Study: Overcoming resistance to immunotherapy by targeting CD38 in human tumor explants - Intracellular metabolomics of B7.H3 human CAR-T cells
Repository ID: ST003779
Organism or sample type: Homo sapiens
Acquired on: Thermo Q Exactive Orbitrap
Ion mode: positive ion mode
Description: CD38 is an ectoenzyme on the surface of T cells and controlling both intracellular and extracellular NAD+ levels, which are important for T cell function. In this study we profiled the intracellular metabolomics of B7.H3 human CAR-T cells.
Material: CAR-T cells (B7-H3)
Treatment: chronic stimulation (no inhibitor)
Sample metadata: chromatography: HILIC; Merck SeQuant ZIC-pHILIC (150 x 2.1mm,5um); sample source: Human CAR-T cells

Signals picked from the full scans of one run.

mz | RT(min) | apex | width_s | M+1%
341.116 | 5.38 | 2.5e5 | 19 | -
459.159 | 5.38 | 2.3e5 | 27 | -
329.115 | 5.40 | 6.3e5 | 10 | -
321.082 | 5.40 | 6.0e5 | 23 | -
408.057 | 5.40 | 2.4e5 | 10 | -
275.158 | 5.40 | 2.4e5 | 9 | -
174.149 | 5.40 | 2.4e5 | 101 | -
387.121 | 5.40 | 2.4e5 | 9 | -
163.098 | 5.42 | 2.4e6 | 5 | -
167.093 | 5.42 | 2.2e6 | 5 | -
149.082 | 5.42 | 2.1e6 | 5 | -
156.077 | 5.42 | 2.1e6 | 5 | -
117.066 | 5.42 | 2.0e6 | 6 | -
128.082 | 5.42 | 2.0e6 | 5 | -
126.103 | 5.42 | 2.0e6 | 5 | -
181.109 | 5.42 | 2.0e6 | 6 | -
155.093 | 5.42 | 1.8e6 | 5 | -
114.066 | 5.42 | 1.8e6 | 5 | -
125.082 | 5.42 | 1.7e6 | 7 | -
208.120 | 5.42 | 1.7e6 | 10 | -
139.098 | 5.42 | 1.7e6 | 5 | -
169.109 | 5.42 | 1.7e6 | 7 | -
111.092 | 5.42 | 1.6e6 | 6 | -
194.104 | 5.42 | 1.6e6 | 6 | -
115.087 | 5.42 | 1.5e6 | 6 | -
220.120 | 5.42 | 1.5e6 | 5 | -
127.087 | 5.42 | 1.5e6 | 5 | -
138.103 | 5.42 | 1.5e6 | 6 | -
197.104 | 5.42 | 1.5e6 | 5 | -
165.077 | 5.42 | 1.5e6 | 5 | -
168.077 | 5.42 | 1.4e6 | 5 | -
206.104 | 5.42 | 1.4e6 | 6 | -
150.103 | 5.42 | 1.3e6 | 5 | -
142.098 | 5.42 | 1.3e6 | 5 | -
123.067 | 5.42 | 1.3e6 | 8 | -
177.114 | 5.42 | 1.3e6 | 5 | -
223.119 | 5.42 | 1.3e6 | 6 | -
209.104 | 5.42 | 1.2e6 | 5 | -
131.082 | 5.42 | 1.2e6 | 6 | -
205.109 | 5.42 | 1.2e6 | 5 | -
